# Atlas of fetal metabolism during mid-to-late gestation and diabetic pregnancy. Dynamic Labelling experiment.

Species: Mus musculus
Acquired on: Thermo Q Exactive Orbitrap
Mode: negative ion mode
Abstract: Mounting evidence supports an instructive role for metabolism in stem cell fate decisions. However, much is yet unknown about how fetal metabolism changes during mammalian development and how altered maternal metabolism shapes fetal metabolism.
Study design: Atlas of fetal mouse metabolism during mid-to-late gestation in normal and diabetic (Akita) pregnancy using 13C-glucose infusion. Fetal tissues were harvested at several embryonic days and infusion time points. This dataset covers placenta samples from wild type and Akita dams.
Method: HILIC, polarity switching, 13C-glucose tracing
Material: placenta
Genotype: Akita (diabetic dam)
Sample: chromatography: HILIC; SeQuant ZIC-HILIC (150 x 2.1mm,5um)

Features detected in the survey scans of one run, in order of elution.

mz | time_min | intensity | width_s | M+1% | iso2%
170.092 | 14.56 | 2.2e4 | 23 | - | -
94.982 | 14.56 | 1.7e4 | 50 | - | -
343.869 | 14.56 | 8.1e3 | 57 | - | -
288.908 | 14.61 | 9.8e3 | 47 | - | -
200.172 | 14.61 | 7.7e3 | 71 | - | -
208.933 | 14.67 | 4.5e4 | 57 | - | -
286.911 | 14.67 | 2.1e4 | 61 | - | -
129.999 | 14.67 | 7.4e3 | 23 | - | -
438.823 | 14.67 | 7.2e3 | 33 | - | -
95.984 | 14.67 | 6.3e3 | 40 | - | -
155.081 | 14.73 | 6.4e3 | 40 | - | -
166.060 | 14.78 | 2.3e4 | 304 | - | -
210.930 | 14.78 | 1.7e4 | 64 | - | -
326.850 | 14.78 | 9.2e3 | 97 | - | -
178.053 | 14.78 | 7.1e3 | 23 | - | -
240.889 | 14.78 | 7.0e3 | 44 | - | -
417.178 | 14.84 | 1.0e4 | 43 | - | -
182.930 | 14.84 | 7.5e3 | 27 | - | -
254.906 | 14.84 | 7.1e3 | 27 | - | -
258.920 | 14.89 | 5.6e4 | 697 | - | -
176.928 | 14.89 | 1.0e4 | 313 | - | -
216.921 | 14.89 | 8.4e3 | 64 | - | -
293.890 | 14.89 | 8.1e3 | 57 | - | -
540.799 | 14.89 | 7.1e3 | 31 | - | -
191.056 | 14.89 | 6.5e3 | 50 | - | -
210.079 | 14.95 | 7.7e3 | 24 | - | -
264.159 | 14.95 | 6.6e3 | 47 | - | -
172.949 | 14.95 | 6.6e3 | 24 | - | -
248.079 | 15.01 | 8.6e3 | 27 | - | -
437.825 | 15.07 | 1.4e4 | 421 | - | -
137.023 | 15.07 | 8.2e3 | 51 | - | -
394.858 | 15.07 | 8.1e3 | 74 | - | -
299.912 | 15.07 | 7.9e3 | 77 | - | -
233.935 | 15.07 | 6.9e3 | 34 | - | -
122.034 | 15.12 | 2.7e4 | 143 | - | -
166.060 | 15.12 | 2.6e4 | 37 | - | -
492.791 | 15.12 | 1.0e4 | 313 | - | -
260.128 | 15.12 | 9.4e3 | 245 | - | -
190.072 | 15.18 | 8.7e3 | 61 | - | -
458.806 | 15.18 | 8.5e3 | 43 | - | -
